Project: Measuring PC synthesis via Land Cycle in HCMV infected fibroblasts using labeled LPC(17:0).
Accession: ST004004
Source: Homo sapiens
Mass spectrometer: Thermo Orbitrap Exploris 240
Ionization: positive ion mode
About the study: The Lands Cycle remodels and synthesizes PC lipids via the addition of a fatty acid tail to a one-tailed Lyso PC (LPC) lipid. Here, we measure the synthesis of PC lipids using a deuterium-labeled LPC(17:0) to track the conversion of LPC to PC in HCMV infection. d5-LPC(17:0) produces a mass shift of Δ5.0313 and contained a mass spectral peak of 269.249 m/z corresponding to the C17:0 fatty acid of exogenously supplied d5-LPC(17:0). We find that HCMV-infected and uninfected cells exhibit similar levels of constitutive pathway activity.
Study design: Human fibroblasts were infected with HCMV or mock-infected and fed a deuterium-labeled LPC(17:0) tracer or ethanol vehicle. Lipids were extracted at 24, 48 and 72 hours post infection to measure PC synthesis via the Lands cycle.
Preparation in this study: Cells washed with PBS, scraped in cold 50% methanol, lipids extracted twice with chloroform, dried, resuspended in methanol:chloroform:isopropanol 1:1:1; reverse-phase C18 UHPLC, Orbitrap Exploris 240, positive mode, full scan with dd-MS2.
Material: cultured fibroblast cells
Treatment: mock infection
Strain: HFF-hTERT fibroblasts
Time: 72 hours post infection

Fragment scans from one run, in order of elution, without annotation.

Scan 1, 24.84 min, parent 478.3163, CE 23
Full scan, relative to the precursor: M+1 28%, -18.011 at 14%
170.0054: 86, 182.1623: 95, 208.2085: 78, 217.1802: 77, 228.9706: 100

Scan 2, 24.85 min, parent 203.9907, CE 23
87.9229: 14, 88.9782: 20, 202.0894: 35, 203.9907: 100

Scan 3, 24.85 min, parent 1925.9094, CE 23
179.9714: 97, 214.5810: 95, 486.4140: 80, 784.3772: 100, 1279.0731: 99, 1305.2096: 86, 1491.5155: 89

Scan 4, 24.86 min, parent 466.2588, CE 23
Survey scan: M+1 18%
88.9787: 100, 128.8532: 100, 227.9899: 86, 363.1659: 89

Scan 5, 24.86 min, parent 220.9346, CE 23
57.8939: 19, 90.9767: 100

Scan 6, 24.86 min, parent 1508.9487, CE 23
172.7505: 91, 310.5531: 75, 372.8412: 82, 384.3500: 81, 618.6676: 100, 1333.8735: 81, 1405.3920: 90

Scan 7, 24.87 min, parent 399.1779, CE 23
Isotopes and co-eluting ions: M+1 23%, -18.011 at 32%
71.0603: 2, 87.0338: 2, 176.8839: 2, 231.7511: 2, 245.9560: 2, 263.1452: 2, 399.1776: 100

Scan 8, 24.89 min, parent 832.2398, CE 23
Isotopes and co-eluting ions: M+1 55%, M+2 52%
202.0893: 15, 221.0846: 12, 228.9657: 8, 239.0956: 9, 281.0518: 21, 286.7299: 8, 299.0623: 22, 355.0698: 100, 359.0297: 10, 415.0349: 14, 429.0895: 22, 503.1107: 10, 533.7261: 8, 576.8959: 8

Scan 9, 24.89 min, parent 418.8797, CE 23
66.0856: 91, 157.9024: 89, 266.9029: 81, 282.9066: 100, 284.3355: 95

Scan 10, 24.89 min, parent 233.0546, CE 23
88.9781: 15, 158.1426: 13, 202.0779: 86, 209.0367: 14, 229.2574: 17, 233.0535: 100

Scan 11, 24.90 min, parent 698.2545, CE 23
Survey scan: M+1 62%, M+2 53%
77.9090: 17, 77.9755: 19, 103.8727: 21, 140.8663: 19, 159.8783: 17, 183.8394: 19, 202.0782: 100, 221.0851: 21, 228.9722: 20, 239.0964: 28, 420.0882: 21, 576.6495: 21

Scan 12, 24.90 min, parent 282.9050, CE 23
101.0782: 16, 120.9511: 13, 202.0775: 100, 218.0056: 16, 227.0907: 15, 228.9657: 18

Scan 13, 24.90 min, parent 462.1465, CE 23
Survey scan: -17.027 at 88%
102.8627: 17, 202.0782: 100, 262.0693: 16, 319.7776: 17

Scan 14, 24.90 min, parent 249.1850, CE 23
51.5322: 13, 53.0788: 13, 55.1165: 15, 63.1353: 15, 84.8530: 15, 202.0776: 100, 233.4849: 14, 249.1843: 39

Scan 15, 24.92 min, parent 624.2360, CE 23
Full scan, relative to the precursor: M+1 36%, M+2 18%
79.0662: 15, 171.2229: 14, 202.0777: 100, 245.0350: 16, 248.8761: 18, 266.9581: 16, 294.1663: 15, 383.2194: 16, 400.8541: 16, 422.3751: 15, 493.2725: 17

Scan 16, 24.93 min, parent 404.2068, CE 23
98.0999: 18, 114.0244: 21, 144.0987: 18, 202.0778: 100, 228.9693: 35, 338.3998: 19, 375.3602: 18

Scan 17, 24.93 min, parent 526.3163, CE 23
202.0780: 100, 209.0738: 19, 209.1896: 18, 282.8636: 20, 303.0545: 21, 304.3394: 17, 426.1521: 18, 502.0312: 19

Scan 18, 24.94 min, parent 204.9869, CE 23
58.9293: 8, 65.0552: 8, 88.9783: 18, 111.1298: 8, 137.0811: 7, 204.9872: 100

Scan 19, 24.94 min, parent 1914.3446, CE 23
187.9528: 91, 200.1085: 79, 218.1443: 86, 228.9717: 92, 239.9939: 86, 301.9807: 91, 367.4549: 100, 393.8083: 87, 643.4960: 88, 713.5383: 94, 1179.4905: 95, 1691.1910: 93

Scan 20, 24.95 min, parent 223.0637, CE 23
137.0424: 12, 142.8997: 13, 223.0635: 100

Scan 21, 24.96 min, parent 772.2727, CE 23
98.9918: 99, 102.0075: 91, 158.1758: 89, 336.7131: 93, 531.5620: 100, 624.1833: 92

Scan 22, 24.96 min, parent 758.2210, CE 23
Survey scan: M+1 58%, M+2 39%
149.0450: 13, 202.0892: 11, 221.0851: 18, 225.0432: 9, 239.0955: 17, 281.0511: 39, 299.0618: 100, 341.0192: 15, 355.0698: 30, 359.0286: 38, 415.0355: 50, 429.0894: 55, 503.1060: 61, 758.2208: 10

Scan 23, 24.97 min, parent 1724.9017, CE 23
169.7030: 48, 175.3841: 41, 195.5393: 41, 202.0891: 100, 278.5845: 46, 278.6034: 44, 354.9978: 55, 476.8213: 43, 537.7266: 43, 1079.8591: 47

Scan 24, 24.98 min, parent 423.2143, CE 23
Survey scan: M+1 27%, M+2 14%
75.1054: 6, 137.9691: 6, 150.8075: 6, 202.0894: 10, 222.8032: 6, 228.9634: 43, 284.0522: 6, 391.1591: 7, 401.2994: 6, 423.2141: 100

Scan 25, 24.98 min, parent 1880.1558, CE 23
216.6297: 75, 227.5539: 80, 388.8730: 77, 454.9452: 82, 562.7891: 79, 580.3021: 100, 859.2104: 77

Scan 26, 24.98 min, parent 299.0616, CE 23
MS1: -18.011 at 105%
83.9125: 19, 90.9294: 22, 98.0224: 21, 103.9013: 22, 203.0853: 100, 225.1275: 54, 228.9683: 37, 265.8536: 25, 287.2140: 25

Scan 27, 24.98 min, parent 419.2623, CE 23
90.9675: 92, 98.0532: 84, 127.1617: 98, 145.9407: 85, 206.9938: 94, 228.9644: 99, 276.1909: 85, 412.2507: 100

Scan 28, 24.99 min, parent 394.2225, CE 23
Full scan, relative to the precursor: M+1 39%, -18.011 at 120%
58.9615: 58, 78.9459: 64, 141.0202: 66, 162.8597: 68, 228.9666: 100, 346.7398: 70

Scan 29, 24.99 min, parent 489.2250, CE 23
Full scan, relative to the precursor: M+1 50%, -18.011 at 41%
58.0529: 6, 93.9370: 5, 109.0927: 4, 111.1179: 5, 228.9689: 29, 371.7797: 6, 489.2253: 100

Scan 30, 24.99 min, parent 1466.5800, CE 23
158.2079: 78, 197.9714: 76, 246.8777: 75, 559.7618: 82, 626.5707: 84, 1326.4480: 85, 1368.0111: 100

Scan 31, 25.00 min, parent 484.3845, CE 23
56.8972: 75, 171.9788: 78, 196.0618: 77, 228.9587: 100, 405.0027: 82

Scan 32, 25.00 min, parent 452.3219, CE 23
88.9784: 100, 166.8798: 59, 166.8898: 57, 169.8736: 66, 228.9701: 86

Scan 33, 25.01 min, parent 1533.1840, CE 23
172.3012: 87, 173.8737: 72, 227.4486: 75, 228.9628: 100, 262.4056: 76, 269.1418: 81, 281.1927: 84, 376.9279: 96, 454.5367: 97, 804.0040: 94, 811.9633: 98

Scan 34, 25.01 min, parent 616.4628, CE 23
64.9775: 68, 74.0045: 67, 88.9781: 69, 138.0473: 76, 158.8149: 70, 161.1107: 66, 185.1629: 67, 228.9645: 100, 434.0282: 63, 490.7256: 63, 572.9546: 76

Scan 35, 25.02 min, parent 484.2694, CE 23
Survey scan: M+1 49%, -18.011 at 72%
67.0588: 36, 68.9592: 35, 129.1185: 39, 202.0894: 71, 228.9627: 61, 289.0729: 38, 388.3627: 40, 412.2613: 37, 484.2755: 100

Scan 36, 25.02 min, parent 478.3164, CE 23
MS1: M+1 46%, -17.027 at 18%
104.0610: 61, 116.9061: 60, 171.1117: 64, 228.9620: 100, 396.3776: 65, 423.3876: 62, 449.7046: 65

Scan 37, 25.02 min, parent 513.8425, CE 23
67.0716: 17, 69.9907: 16, 87.0657: 16, 99.9503: 16, 132.8700: 18, 165.2031: 21, 186.1147: 18, 203.0854: 100, 288.2901: 21, 303.1943: 17, 427.5241: 20, 477.6535: 20

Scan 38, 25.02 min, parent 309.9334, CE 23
51.8089: 86, 60.9405: 83, 70.8728: 83, 79.3195: 78, 99.1654: 76, 148.5856: 86, 228.9574: 100

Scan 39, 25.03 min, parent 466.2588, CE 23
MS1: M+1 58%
70.9194: 91, 95.9980: 97, 228.9631: 100, 264.8466: 80, 271.8816: 85

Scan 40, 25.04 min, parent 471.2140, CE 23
100.0234: 12, 163.1511: 12, 166.1275: 12, 202.0894: 24, 273.8359: 14, 323.2478: 13, 436.3216: 13, 471.2140: 100

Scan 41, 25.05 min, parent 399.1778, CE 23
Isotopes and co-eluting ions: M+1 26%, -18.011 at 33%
66.0435: 2, 92.8596: 2, 166.1621: 2, 228.9614: 2, 243.0074: 2, 271.7154: 2, 303.1607: 2, 399.1775: 100

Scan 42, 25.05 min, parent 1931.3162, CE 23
203.0066: 18, 228.9696: 100, 260.2860: 18, 276.6244: 15, 406.8576: 14, 503.3993: 17, 629.9943: 17, 704.9926: 19, 1607.3275: 19

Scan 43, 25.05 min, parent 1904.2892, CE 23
252.7542: 90, 324.7600: 72, 352.1720: 80, 434.7890: 73, 508.4308: 83, 741.6448: 79, 928.3402: 86, 1028.4500: 73, 1705.1687: 100

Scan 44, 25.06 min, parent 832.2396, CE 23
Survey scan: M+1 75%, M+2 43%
107.9668: 10, 221.0840: 18, 228.9713: 13, 239.0955: 13, 281.0517: 18, 299.0613: 22, 355.0694: 100, 369.4500: 7, 415.0361: 17, 429.0880: 13, 469.3616: 9, 503.1077: 8, 624.1946: 8, 644.7341: 9

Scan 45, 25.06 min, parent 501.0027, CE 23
77.1442: 40, 102.5501: 42, 105.5456: 38, 114.3220: 46, 146.0064: 39, 166.0481: 51, 228.9688: 100

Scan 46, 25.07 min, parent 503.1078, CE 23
107.9424: 35, 126.0994: 26, 128.0193: 26, 162.0095: 29, 168.8229: 32, 247.1765: 31, 281.0513: 42, 299.0614: 100, 315.8404: 30, 345.6551: 31, 355.7569: 28, 359.0289: 41, 415.0371: 92, 483.2678: 31

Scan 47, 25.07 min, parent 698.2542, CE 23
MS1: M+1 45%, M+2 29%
82.9590: 78, 146.0964: 81, 171.1313: 84, 174.1242: 73, 198.8854: 82, 228.9706: 100, 239.0950: 85, 313.7746: 74, 331.7570: 81, 461.2536: 88

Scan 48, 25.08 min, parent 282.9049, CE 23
83.9994: 57, 228.9635: 100

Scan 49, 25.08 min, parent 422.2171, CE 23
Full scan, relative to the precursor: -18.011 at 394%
55.8952: 48, 162.1592: 52, 202.0893: 100, 241.7742: 47

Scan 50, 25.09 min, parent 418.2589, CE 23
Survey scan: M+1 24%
58.0154: 73, 111.0470: 73, 113.9798: 83, 189.8801: 79, 201.1982: 83, 385.3344: 100

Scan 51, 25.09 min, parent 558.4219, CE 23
80.9653: 83, 100.0476: 85, 163.0890: 100, 283.0025: 91, 428.6623: 97

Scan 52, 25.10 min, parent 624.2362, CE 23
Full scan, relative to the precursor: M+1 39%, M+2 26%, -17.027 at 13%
78.8741: 88, 301.0940: 99, 533.6498: 100, 612.1240: 91

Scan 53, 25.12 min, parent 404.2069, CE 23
82.9990: 50, 96.1054: 48, 123.1305: 44, 132.8321: 50, 202.0894: 100, 228.9643: 52, 241.1656: 49, 354.0910: 43, 394.1560: 42

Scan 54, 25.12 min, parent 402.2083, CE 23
61.9157: 83, 67.9871: 84, 75.8967: 88, 82.0003: 84, 169.0659: 87, 387.7566: 100

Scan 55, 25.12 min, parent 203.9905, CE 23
91.0628: 12, 143.1301: 13, 187.0739: 12, 202.0892: 23, 203.9905: 100

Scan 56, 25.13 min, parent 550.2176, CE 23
62.7268: 80, 65.1753: 77, 67.1799: 75, 68.3648: 87, 85.4773: 83, 105.9119: 83, 182.4874: 100, 209.3909: 81, 289.7368: 93, 311.7455: 93, 404.6094: 85, 446.5497: 87

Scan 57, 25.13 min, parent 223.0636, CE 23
60.9956: 17, 101.8853: 15, 130.0774: 18, 202.0894: 27, 223.0640: 100

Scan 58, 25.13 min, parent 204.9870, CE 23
49.9643: 8, 56.9091: 10, 88.9781: 23, 96.9993: 8, 105.0850: 9, 149.1808: 9, 204.9867: 100

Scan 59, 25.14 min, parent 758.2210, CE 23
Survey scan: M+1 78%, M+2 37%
149.0452: 11, 167.0555: 11, 202.0893: 10, 221.0849: 22, 225.0424: 14, 239.0950: 16, 281.0511: 40, 299.0616: 100, 341.0175: 11, 355.0702: 44, 359.0279: 43, 415.0365: 46, 429.0883: 64, 503.1073: 56

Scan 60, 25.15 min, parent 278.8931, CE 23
202.0776: 100, 203.0835: 23

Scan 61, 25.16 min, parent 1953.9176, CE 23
196.2770: 17, 200.7052: 16, 202.0782: 100, 212.7655: 22, 246.1991: 18, 262.0517: 16, 333.9524: 16, 466.3153: 16, 604.5255: 18, 668.1210: 18, 1553.5289: 21

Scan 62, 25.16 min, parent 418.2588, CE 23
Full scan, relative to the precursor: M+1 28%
50.7462: 17, 51.7589: 14, 54.0964: 14, 67.7046: 14, 70.6477: 15, 127.2508: 14, 202.0776: 100, 272.0962: 15, 297.1261: 14

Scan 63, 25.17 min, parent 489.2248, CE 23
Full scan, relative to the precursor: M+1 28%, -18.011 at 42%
88.9350: 6, 189.0167: 6, 202.0777: 32, 203.0809: 7, 365.7468: 5, 407.4725: 6, 489.2259: 100

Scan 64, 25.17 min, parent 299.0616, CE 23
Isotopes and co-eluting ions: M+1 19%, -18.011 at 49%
70.9676: 22, 202.0779: 100, 228.9626: 34, 299.0629: 28

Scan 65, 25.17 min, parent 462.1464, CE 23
64.0181: 16, 88.0441: 17, 116.0930: 16, 127.9002: 16, 130.8685: 17, 202.0774: 95, 203.0821: 22, 219.1111: 16, 228.9692: 100, 323.3405: 16

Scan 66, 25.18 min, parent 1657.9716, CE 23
170.4300: 20, 183.9214: 20, 202.0778: 100, 231.0886: 22, 386.9201: 18, 471.9134: 18, 525.8070: 21, 616.0771: 24, 666.8066: 19, 1610.8573: 22

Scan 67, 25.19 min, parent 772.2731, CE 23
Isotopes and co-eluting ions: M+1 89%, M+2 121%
81.9788: 15, 92.0627: 16, 202.0776: 100, 228.9604: 16, 228.9727: 17, 331.0658: 14, 364.3035: 14, 408.6977: 15, 691.5114: 16

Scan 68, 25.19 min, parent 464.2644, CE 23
66.9206: 16, 72.9509: 14, 99.8801: 14, 101.9080: 12, 202.0779: 100, 203.0812: 14, 280.8114: 15, 313.6924: 14

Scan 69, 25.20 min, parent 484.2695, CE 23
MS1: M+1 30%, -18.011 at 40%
88.9781: 37, 89.0604: 29, 212.8368: 35, 228.9635: 58, 253.9884: 28, 484.2753: 100

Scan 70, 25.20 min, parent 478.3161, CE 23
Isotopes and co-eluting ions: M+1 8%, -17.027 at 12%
65.0938: 60, 91.0535: 61, 164.0731: 64, 228.9583: 100, 228.9714: 100, 273.3417: 60, 290.2980: 71

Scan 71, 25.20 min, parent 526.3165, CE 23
81.0138: 19, 138.0399: 16, 228.9618: 100, 312.9381: 18

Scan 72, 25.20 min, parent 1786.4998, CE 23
163.0373: 71, 192.4940: 80, 228.4017: 95, 249.7257: 100, 256.1360: 79, 362.7736: 99, 553.5201: 70, 596.1252: 70, 650.5910: 80, 749.2631: 99, 1111.3331: 81, 1341.9303: 87, 1612.9589: 93

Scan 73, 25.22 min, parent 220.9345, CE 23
66.0458: 22, 90.9765: 100, 205.8679: 26

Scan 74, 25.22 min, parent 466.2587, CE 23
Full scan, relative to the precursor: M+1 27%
113.8805: 92, 203.1568: 96, 224.1836: 100, 346.7424: 100, 377.4473: 98, 415.4404: 84

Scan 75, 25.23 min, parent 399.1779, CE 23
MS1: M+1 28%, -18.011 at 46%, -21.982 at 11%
134.9113: 2, 178.8665: 2, 209.8632: 2, 228.9617: 3, 273.0844: 2, 399.1775: 100

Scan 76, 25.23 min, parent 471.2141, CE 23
51.9779: 19, 114.9496: 20, 141.8319: 17, 157.1323: 19, 158.1091: 17, 209.9741: 18, 228.9621: 85, 235.9732: 19, 244.2230: 23, 430.1630: 21, 471.2148: 100

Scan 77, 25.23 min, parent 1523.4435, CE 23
224.7021: 87, 282.5943: 80, 406.0572: 100, 450.2732: 89

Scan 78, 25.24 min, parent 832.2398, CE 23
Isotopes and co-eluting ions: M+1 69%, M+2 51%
123.8390: 7, 192.2054: 7, 220.1909: 8, 221.0843: 17, 225.0439: 8, 239.0950: 12, 281.0515: 16, 299.0624: 21, 355.0698: 100, 415.0376: 11, 429.0906: 16, 503.1072: 10, 508.1592: 8

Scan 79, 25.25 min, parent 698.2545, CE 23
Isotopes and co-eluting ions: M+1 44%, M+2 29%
80.9477: 61, 153.9352: 59, 228.9709: 100, 260.0790: 58, 369.1204: 94

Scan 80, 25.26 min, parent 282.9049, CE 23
55.6491: 85, 57.7307: 89, 65.6294: 92, 70.1473: 92, 75.7504: 87, 84.4672: 85, 95.6658: 96, 100.7419: 100, 105.3798: 94, 183.0766: 95, 274.4664: 92

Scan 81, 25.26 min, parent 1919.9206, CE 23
170.3651: 74, 188.5611: 70, 201.9884: 71, 323.0580: 68, 331.5905: 69, 344.4960: 82, 509.1064: 72, 731.8657: 100, 758.1351: 74, 794.2026: 73, 809.1623: 72, 1309.9810: 72, 1445.4469: 82

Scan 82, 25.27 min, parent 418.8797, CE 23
50.0741: 24, 68.0427: 30, 88.9420: 29, 130.1651: 24, 133.8293: 29, 169.1585: 31, 186.0118: 28, 228.9602: 100, 228.9761: 56, 344.1602: 24

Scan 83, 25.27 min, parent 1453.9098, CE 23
191.3062: 80, 220.2992: 97, 228.9687: 100, 314.6360: 99, 356.2488: 88, 683.7769: 97

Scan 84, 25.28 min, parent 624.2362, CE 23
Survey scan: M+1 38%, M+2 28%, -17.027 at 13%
202.0893: 100, 216.1632: 52, 228.9653: 69, 238.1452: 58, 248.2413: 51, 319.0934: 49, 371.3083: 54, 373.9538: 58, 523.7314: 58

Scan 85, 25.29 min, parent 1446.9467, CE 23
202.0893: 100, 387.0788: 59, 624.2001: 65, 830.8687: 67, 1226.7789: 63, 1357.8104: 69

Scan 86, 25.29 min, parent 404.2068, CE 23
55.0695: 72, 57.9889: 86, 89.1265: 100, 111.1206: 77, 121.9104: 70, 157.0939: 87, 267.0474: 73, 284.2188: 74, 292.9845: 77, 317.1787: 71

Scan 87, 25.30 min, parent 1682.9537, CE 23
152.8309: 79, 178.9545: 100, 227.5568: 92, 271.7992: 84, 289.4413: 75, 350.1836: 97, 353.8956: 86, 1312.7506: 89

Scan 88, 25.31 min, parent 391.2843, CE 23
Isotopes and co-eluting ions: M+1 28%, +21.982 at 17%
51.9896: 56, 108.1010: 68, 130.9154: 62, 228.9693: 100, 241.2765: 57, 319.3054: 60

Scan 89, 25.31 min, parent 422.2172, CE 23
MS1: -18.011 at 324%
70.9592: 90, 100.9742: 100, 233.1321: 84, 297.8289: 84, 300.0142: 84

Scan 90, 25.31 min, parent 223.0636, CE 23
61.0111: 13, 68.9462: 14, 143.9526: 13, 223.0635: 100

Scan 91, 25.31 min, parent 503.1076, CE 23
53.9543: 16, 89.0869: 16, 100.0583: 17, 170.9193: 16, 228.9700: 100, 281.0527: 32, 299.0620: 58, 343.8202: 16, 359.0273: 20, 380.1746: 18, 396.2456: 17, 415.0376: 48, 434.7034: 16, 503.1046: 18
